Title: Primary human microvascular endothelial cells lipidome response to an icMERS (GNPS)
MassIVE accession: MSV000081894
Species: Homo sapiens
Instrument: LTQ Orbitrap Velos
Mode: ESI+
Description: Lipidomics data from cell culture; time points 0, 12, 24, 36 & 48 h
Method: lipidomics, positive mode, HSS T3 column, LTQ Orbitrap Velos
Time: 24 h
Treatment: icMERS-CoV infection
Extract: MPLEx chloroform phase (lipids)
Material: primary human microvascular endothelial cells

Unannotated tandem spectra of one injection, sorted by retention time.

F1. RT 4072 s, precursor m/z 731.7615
mass/charge: 714.673, 713.719, 701.790, 699.850, 695.741, 687.782, 685.771, 675.591, 673.725, 671.727, 657.675, 653.717, 643.564, 629.673, 603.695, 587.593, 463.395, 461.458, 393.363, 365.286, 364.305, 312.337, 311.274, 207.236, 193.153, 184.030, 179.145, 165.172
Relative: 221, 999, 23, 37, 176, 31, 59, 30, 41, 63, 40, 22, 24, 21, 22, 31, 22, 24, 32, 20, 26, 110, 115, 27, 104, 53, 22, 23

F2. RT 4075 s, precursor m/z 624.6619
mass/charge: 607.667, 606.676, 605.703, 589.662, 588.750, 571.637, 568.773, 566.707, 522.634, 508.603, 368.418, 357.417, 356.411, 352.399, 325.381, 324.377, 323.299, 300.334, 296.325, 268.293, 267.290
Relative: 514, 999, 580, 394, 83, 63, 95, 62, 110, 81, 591, 67, 187, 103, 48, 272, 147, 204, 263, 116, 124

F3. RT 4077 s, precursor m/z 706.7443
mass/charge: 689.728, 688.752, 676.419, 674.850, 672.787, 671.812, 670.762, 661.803, 660.779, 651.706, 650.934, 649.981, 648.890, 646.732, 643.682, 632.789, 590.712, 580.582, 486.519, 408.706, 366.419, 364.289, 184.033
Relative: 502, 999, 21, 39, 27, 40, 83, 39, 57, 22, 21, 23, 60, 39, 46, 21, 63, 26, 21, 31, 21, 20, 218

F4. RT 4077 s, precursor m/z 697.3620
mass/charge: 680.412, 679.764, 678.789, 662.809, 661.835, 660.862, 651.802, 650.790, 641.724, 640.700, 637.741, 636.831, 634.782, 622.789, 580.688, 483.591, 482.525, 469.540, 468.542, 356.421, 355.419, 354.426, 353.411, 340.158, 326.363, 323.342, 312.305, 305.318
Relative: 201, 764, 999, 68, 69, 35, 79, 126, 157, 53, 50, 62, 58, 46, 38, 41, 142, 184, 455, 37, 76, 35, 86, 156, 65, 190, 50, 40

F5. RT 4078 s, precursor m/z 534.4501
mass/charge: 517.468, 516.595, 515.564, 506.581, 504.534, 490.562, 476.469, 450.515, 366.389, 322.378, 308.335, 296.308, 294.310, 280.275, 266.277, 265.220, 264.260, 224.201
Relative: 101, 529, 72, 343, 483, 155, 103, 64, 69, 56, 999, 92, 129, 113, 501, 415, 258, 52

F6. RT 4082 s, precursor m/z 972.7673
mass/charge: 954.964, 938.719, 858.794, 830.697, 814.681, 813.830, 796.714, 770.613, 672.524, 671.573, 637.555, 609.506, 557.387, 511.487, 495.420, 483.399, 467.364, 465.393, 439.385, 438.411, 437.366, 415.208, 399.172, 383.247, 381.239, 355.242, 353.244, 227.118
Relative: 65, 112, 58, 112, 178, 47, 121, 110, 47, 76, 109, 202, 53, 51, 72, 230, 999, 124, 408, 60, 177, 54, 99, 218, 77, 128, 123, 49

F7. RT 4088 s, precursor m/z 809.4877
mass/charge: 792.535, 791.864, 790.895, 753.597, 436.427, 435.453, 418.441, 417.453, 339.988
Relative: 123, 64, 29, 33, 43, 999, 25, 513, 158

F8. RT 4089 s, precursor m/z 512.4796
mass/charge: 300.379
Relative: 999

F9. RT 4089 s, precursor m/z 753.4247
mass/charge: 697.562, 696.555, 641.504, 640.490, 585.441, 529.377, 340.004, 123.116, 109.101, 95.085
Relative: 136, 47, 999, 40, 299, 42, 22, 28, 31, 31

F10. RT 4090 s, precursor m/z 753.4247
mass/charge: 736.550, 735.855, 734.863, 697.663, 696.691, 695.842, 641.691, 392.443, 379.418, 361.399, 340.024
Relative: 38, 76, 30, 999, 312, 38, 84, 29, 133, 53, 25

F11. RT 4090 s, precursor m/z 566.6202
mass/charge: 566.628, 548.567, 536.575, 356.389, 328.357, 326.341, 310.346, 300.325, 298.311, 296.330, 282.315, 272.295, 267.268, 111.116, 97.101
Relative: 751, 36, 29, 31, 31, 28, 44, 999, 43, 24, 383, 40, 77, 30, 32

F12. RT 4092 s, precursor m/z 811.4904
mass/charge: 794.542, 793.817, 792.960, 754.393, 752.816, 508.529, 437.469, 436.431, 435.446, 420.423, 418.482, 417.426, 393.246, 341.972, 341.101, 339.993, 277.309, 238.172, 195.206, 184.124
Relative: 361, 223, 71, 31, 34, 26, 999, 645, 915, 23, 425, 562, 26, 139, 82, 92, 27, 24, 21, 48

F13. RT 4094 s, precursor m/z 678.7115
mass/charge: 678.711, 662.716, 661.704, 660.701, 370.367, 368.388, 367.376, 366.373, 357.391, 356.388, 353.396, 352.393, 338.378
Relative: 999, 12, 54, 99, 9, 6, 41, 171, 6, 26, 40, 170, 10

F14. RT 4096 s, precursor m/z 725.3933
mass/charge: 708.598, 707.752, 706.741, 690.756, 689.866, 688.799, 679.765, 669.590, 668.868, 667.821, 666.700, 665.773, 627.566, 613.595, 601.741, 539.434, 452.702, 451.473, 423.322, 365.305, 364.306, 362.371, 361.274, 351.357, 350.745, 340.070, 333.314, 220.123
Relative: 511, 999, 523, 38, 56, 41, 36, 477, 84, 86, 42, 49, 56, 35, 41, 46, 41, 54, 40, 203, 309, 76, 74, 934, 58, 241, 250, 45

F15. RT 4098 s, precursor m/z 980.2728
mass/charge: 503.105, 489.052, 475.002, 460.951, 429.087, 418.995, 415.036, 400.984, 359.027, 355.069, 344.976, 341.017, 326.965, 324.985, 299.061, 295.102, 285.009, 281.050, 266.998, 239.094, 225.042, 223.064, 221.084, 209.011, 207.032, 167.055, 149.044, 147.065
Relative: 25, 21, 69, 24, 268, 42, 433, 165, 671, 880, 146, 917, 128, 40, 641, 43, 260, 999, 165, 265, 479, 20, 870, 49, 174, 81, 661, 237

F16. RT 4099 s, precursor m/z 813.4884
mass/charge: 805.831, 796.537, 795.791, 794.943, 778.739, 767.849, 756.879, 725.084, 628.646, 600.697, 501.408, 496.554, 475.456, 474.431, 439.538, 438.422, 437.435, 436.475, 435.309, 420.490, 419.394, 418.501, 417.505, 348.356, 343.066, 342.042, 341.042, 184.103
Relative: 44, 357, 999, 294, 34, 84, 36, 33, 154, 33, 39, 39, 46, 56, 61, 114, 442, 200, 137, 52, 261, 104, 101, 33, 45, 60, 58, 751

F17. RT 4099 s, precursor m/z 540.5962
mass/charge: 540.597, 522.588, 521.584, 325.366, 301.329, 298.338, 297.334, 296.331, 287.314, 284.322, 283.319, 282.315, 232.169
Relative: 999, 52, 200, 17, 16, 23, 160, 111, 17, 21, 155, 124, 79

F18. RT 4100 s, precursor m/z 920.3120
mass/charge: 369.121, 359.028, 355.069, 341.017, 313.113, 299.061, 295.102, 285.009, 281.051, 266.998, 239.094, 225.043, 221.084, 209.011, 207.032, 184.073, 167.055, 149.045, 147.065
Relative: 73, 23, 119, 33, 25, 278, 229, 27, 402, 22, 300, 624, 999, 47, 231, 99, 49, 409, 141

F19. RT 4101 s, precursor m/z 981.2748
mass/charge: 431.081, 417.036, 415.036, 361.026, 360.028, 359.028, 357.067, 356.070, 355.070, 344.975, 343.014, 342.016, 341.017, 301.057, 300.061, 299.061, 285.009, 283.048, 282.051, 281.050, 266.998, 239.094, 225.043, 222.084, 221.084, 207.031, 149.044, 147.065
Relative: 159, 229, 387, 306, 221, 636, 314, 305, 879, 152, 407, 393, 847, 166, 252, 726, 284, 354, 264, 999, 155, 424, 613, 265, 930, 265, 969, 327

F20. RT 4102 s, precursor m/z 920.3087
mass/charge: 552.607, 355.069, 301.058, 300.061, 299.061, 296.104, 295.102, 283.048, 282.051, 281.050, 241.091, 240.095, 239.094, 227.038, 226.043, 225.042, 223.080, 222.084, 221.084, 209.027, 209.013, 208.032, 207.032, 184.073, 167.055, 151.041, 149.044, 147.065
Relative: 89, 82, 78, 90, 220, 55, 167, 116, 103, 352, 55, 79, 320, 100, 127, 595, 182, 223, 999, 53, 48, 48, 262, 280, 56, 58, 497, 151

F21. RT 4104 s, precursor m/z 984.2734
mass/charge: 417.034, 361.025, 360.028, 359.029, 358.068, 357.067, 356.069, 355.069, 343.014, 342.017, 341.017, 301.059, 300.061, 299.061, 285.009, 283.047, 282.050, 281.050, 239.095, 227.039, 225.043, 223.080, 222.084, 221.084, 207.032, 151.041, 149.045, 147.065
Relative: 330, 437, 283, 359, 208, 639, 420, 477, 680, 393, 516, 364, 300, 532, 262, 590, 443, 838, 303, 206, 560, 401, 330, 999, 225, 265, 883, 301

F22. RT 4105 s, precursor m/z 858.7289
mass/charge: 840.875, 839.969, 798.880, 717.703, 673.647, 620.515, 184.008
Relative: 123, 36, 21, 435, 21, 22, 999

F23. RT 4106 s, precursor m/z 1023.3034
mass/charge: 1008.209, 1006.983, 1006.106, 1005.049, 988.196, 987.054, 978.040, 966.116, 965.186, 964.033, 963.058, 962.276, 936.117, 910.895, 896.073, 894.079, 882.452, 782.805, 685.830, 684.775, 659.859, 657.711, 656.609, 631.661, 630.659, 629.654, 616.565, 615.740
Relative: 86, 157, 893, 999, 119, 146, 88, 120, 86, 183, 107, 136, 74, 114, 74, 76, 77, 80, 137, 181, 116, 80, 147, 106, 103, 124, 105, 122

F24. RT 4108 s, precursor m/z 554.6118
mass/charge: 554.613, 536.603, 535.600, 301.329, 300.325, 298.337, 297.334, 296.331
Relative: 999, 56, 187, 37, 26, 48, 333, 248

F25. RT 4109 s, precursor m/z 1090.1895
mass/charge: 554.612, 553.610, 552.607, 540.597, 539.594, 538.591, 297.334, 296.330, 282.315
Relative: 111, 999, 888, 105, 929, 908, 38, 89, 34

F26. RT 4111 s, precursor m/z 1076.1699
mass/charge: 554.613, 553.610, 552.606, 535.598, 526.582, 525.579, 524.575, 297.333, 296.330, 268.300
Relative: 208, 999, 820, 23, 184, 900, 806, 51, 82, 39

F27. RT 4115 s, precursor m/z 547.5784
mass/charge: 530.560, 529.556, 491.570, 477.473, 449.445, 445.460, 435.413, 421.424, 407.347, 393.394, 379.367, 365.453, 361.370, 351.357, 337.367, 323.386, 295.277, 281.236, 267.310, 235.264, 193.166, 179.203, 165.167, 151.166, 139.139, 137.156, 125.131, 123.161
Relative: 102, 999, 84, 146, 90, 54, 121, 171, 126, 168, 156, 106, 53, 122, 117, 113, 81, 64, 56, 56, 137, 78, 91, 263, 60, 66, 59, 85

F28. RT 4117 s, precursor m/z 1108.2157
mass/charge: 556.619, 555.616, 554.613, 553.610, 552.607, 536.603, 298.337, 297.334, 296.331
Relative: 203, 703, 999, 644, 154, 22, 31, 65, 45

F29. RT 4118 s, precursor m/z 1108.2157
mass/charge: 556.483, 555.470, 554.661, 553.974, 553.263
Relative: 87, 494, 999, 724, 339

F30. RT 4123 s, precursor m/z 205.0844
mass/charge: 205.085, 184.885, 177.090, 152.124, 149.133, 135.117, 116.964, 107.086
Relative: 975, 473, 588, 448, 999, 884, 620, 643

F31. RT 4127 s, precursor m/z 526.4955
mass/charge: 526.497, 507.569
Relative: 999, 9

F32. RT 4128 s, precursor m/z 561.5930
mass/charge: 543.598, 505.653, 491.593, 477.511, 463.517, 449.543, 435.506, 421.475, 379.377, 365.403, 354.366, 351.387, 339.406, 338.417, 337.387, 323.367, 309.322, 306.331, 295.288, 281.243, 267.331, 207.190, 193.138, 179.193, 165.121, 151.122, 137.138, 123.060
Relative: 999, 123, 104, 145, 153, 150, 127, 150, 151, 128, 59, 125, 347, 202, 90, 104, 103, 74, 87, 66, 65, 61, 80, 56, 138, 122, 92, 100

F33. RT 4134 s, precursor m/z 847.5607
mass/charge: 830.568, 829.902, 828.950, 812.860, 787.988, 787.016, 662.669, 591.643, 491.493, 473.496, 321.958, 305.338, 184.031
Relative: 111, 117, 68, 24, 22, 21, 186, 20, 999, 665, 155, 20, 48

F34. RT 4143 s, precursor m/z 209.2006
mass/charge: 191.044, 167.058, 152.174, 149.030, 139.073
Relative: 874, 444, 23, 999, 103

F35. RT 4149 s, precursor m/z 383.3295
mass/charge: 365.401, 355.408, 328.206, 327.198, 323.372, 271.295, 257.249, 253.292, 247.304, 229.139, 215.255, 205.185, 201.208, 189.150, 145.136, 135.155, 123.159, 107.113
Relative: 999, 81, 75, 390, 60, 75, 72, 63, 238, 52, 49, 53, 82, 99, 48, 63, 52, 77

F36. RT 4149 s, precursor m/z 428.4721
mass/charge: 428.472, 384.446, 383.444, 358.394, 357.391, 356.388, 342.399, 341.394, 340.384, 339.381, 338.377, 283.319
Relative: 719, 47, 26, 732, 723, 110, 76, 104, 949, 999, 214, 20

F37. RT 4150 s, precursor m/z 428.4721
mass/charge: 428.468, 358.397, 357.420, 342.375, 341.394, 340.393, 339.422, 338.417
Relative: 962, 365, 346, 29, 375, 999, 749, 150

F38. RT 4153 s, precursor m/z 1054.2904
mass/charge: 489.051, 475.002, 460.951, 429.088, 418.993, 415.036, 400.984, 359.028, 355.069, 344.976, 341.017, 326.965, 324.987, 299.061, 295.103, 285.009, 283.029, 281.050, 266.998, 265.019, 239.094, 225.042, 221.084, 209.011, 207.032, 167.055, 149.044, 147.065
Relative: 22, 40, 41, 93, 61, 327, 193, 448, 999, 155, 662, 106, 39, 559, 36, 327, 32, 857, 192, 23, 271, 438, 843, 40, 160, 74, 556, 205

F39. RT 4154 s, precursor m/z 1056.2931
mass/charge: 417.034, 416.035, 415.035, 400.984, 361.026, 359.028, 357.066, 356.069, 355.069, 344.976, 343.017, 342.017, 341.017, 300.062, 299.061, 285.009, 283.047, 282.051, 281.050, 266.999, 239.094, 225.043, 223.080, 222.084, 221.084, 207.032, 149.045, 147.065
Relative: 151, 134, 271, 130, 159, 361, 309, 374, 941, 128, 190, 283, 538, 191, 561, 325, 210, 271, 973, 208, 270, 561, 126, 178, 999, 173, 797, 275

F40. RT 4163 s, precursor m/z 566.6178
mass/charge: 549.632, 548.669, 547.609, 536.670, 370.399, 356.437, 328.391, 327.385, 326.366, 310.386, 308.357, 300.347, 299.343, 298.346, 283.329, 282.326, 270.330, 267.190
Relative: 256, 442, 35, 40, 198, 133, 109, 263, 176, 119, 43, 999, 961, 530, 129, 207, 45, 46

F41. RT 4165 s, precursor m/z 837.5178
mass/charge: 820.645, 819.969, 819.121, 781.799, 780.862, 652.623, 463.457, 445.446, 340.044
Relative: 127, 67, 40, 28, 53, 23, 999, 560, 132

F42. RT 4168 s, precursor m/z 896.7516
mass/charge: 879.822, 879.114, 878.049, 861.788, 766.721, 765.751, 738.645, 737.694, 711.654, 709.616, 653.618, 601.538, 600.536, 599.523, 598.524, 597.545, 577.551, 551.498, 549.518, 521.461, 509.354, 493.476, 483.341, 467.348, 465.394, 455.325, 439.377, 437.344
Relative: 999, 205, 32, 57, 33, 46, 35, 131, 39, 82, 36, 131, 117, 242, 210, 76, 152, 63, 140, 44, 46, 48, 37, 131, 49, 33, 110, 35

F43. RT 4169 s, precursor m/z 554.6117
mass/charge: 554.613, 536.603, 535.600, 301.329, 300.325, 298.337, 297.334, 296.331
Relative: 999, 58, 187, 40, 32, 50, 350, 262

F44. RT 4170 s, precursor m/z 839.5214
mass/charge: 822.515, 821.879, 821.222, 820.295, 792.564, 791.417, 783.778, 782.756, 781.824, 779.664, 762.688, 761.866, 654.652, 630.644, 629.607, 465.486, 464.483, 463.458, 447.461, 446.480, 445.501, 341.941, 341.015, 339.954, 183.997
Relative: 324, 251, 120, 44, 292, 24, 29, 22, 21, 28, 151, 39, 214, 33, 51, 999, 496, 734, 498, 250, 445, 97, 81, 169, 28

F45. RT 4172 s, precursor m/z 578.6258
mass/charge: 561.617, 560.612, 324.363, 294.315, 200.201
Relative: 399, 999, 658, 644, 495

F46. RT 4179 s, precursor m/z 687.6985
mass/charge: 669.685, 651.689, 631.711, 629.648, 617.622, 603.568, 589.585, 575.539, 561.504, 547.546, 533.473, 519.469, 505.480, 491.417, 477.416, 463.493, 449.388, 435.402, 421.398, 407.359, 393.310, 379.438, 365.307, 351.287, 337.310, 323.287, 309.214, 295.219
Relative: 999, 98, 56, 40, 55, 106, 70, 58, 87, 91, 81, 104, 88, 88, 102, 97, 85, 83, 91, 80, 75, 68, 59, 64, 57, 61, 45, 52

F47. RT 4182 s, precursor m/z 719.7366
mass/charge: 702.782, 701.802, 700.816, 691.799, 690.012, 687.877, 685.800, 684.829, 683.755, 677.831, 675.816, 673.746, 666.843, 665.892, 663.832, 662.893, 661.796, 659.797, 645.713, 603.694, 593.603, 578.550, 576.611, 564.635, 449.497, 379.463, 257.234, 184.132
Relative: 785, 999, 104, 42, 27, 59, 42, 130, 254, 29, 24, 31, 33, 38, 73, 25, 33, 68, 37, 25, 28, 73, 35, 34, 25, 26, 25, 127

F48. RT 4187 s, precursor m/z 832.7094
mass/charge: 815.861, 814.957, 813.966, 706.610, 594.549, 184.053
Relative: 60, 79, 29, 35, 30, 999

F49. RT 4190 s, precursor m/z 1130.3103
mass/charge: 1113.343, 1112.385, 579.778, 578.727, 552.682, 505.153, 504.171, 503.138, 431.103, 430.120, 429.104, 357.069, 356.163, 355.084, 343.010, 342.041, 341.032, 327.104, 326.018, 324.978, 299.057, 283.086, 282.035, 281.045, 269.060, 267.960, 267.011, 251.008
Relative: 136, 78, 52, 999, 824, 213, 136, 240, 601, 521, 999, 340, 396, 986, 145, 145, 433, 88, 72, 102, 69, 120, 168, 359, 70, 59, 170, 51

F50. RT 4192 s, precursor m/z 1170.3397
mass/charge: 1153.192, 1152.225, 1138.058, 1137.173, 1135.248, 1111.517, 1110.320, 1109.629, 1096.051, 1091.855, 1084.943, 1080.704, 1051.221, 1027.522, 977.964, 884.717, 832.698, 755.853, 752.945, 675.875, 637.096, 618.762, 588.856, 586.623, 585.545, 562.831, 542.625, 503.577
Relative: 561, 999, 117, 111, 128, 112, 122, 176, 165, 100, 109, 108, 158, 142, 133, 98, 146, 98, 165, 161, 116, 110, 131, 101, 152, 114, 248, 126

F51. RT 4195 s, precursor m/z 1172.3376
mass/charge: 1163.091, 1160.135, 1155.109, 1154.060, 1144.365, 1137.052, 1136.075, 1115.133, 1112.194, 1094.026, 1085.953, 1000.055, 920.774, 919.665, 852.979, 838.433, 721.088, 620.778, 611.576, 606.805, 606.080, 596.343, 594.712, 590.548, 588.642, 566.747, 565.101, 552.668
Relative: 208, 242, 728, 575, 173, 186, 147, 159, 288, 151, 140, 137, 236, 321, 194, 140, 157, 999, 161, 891, 205, 179, 186, 713, 238, 394, 150, 444
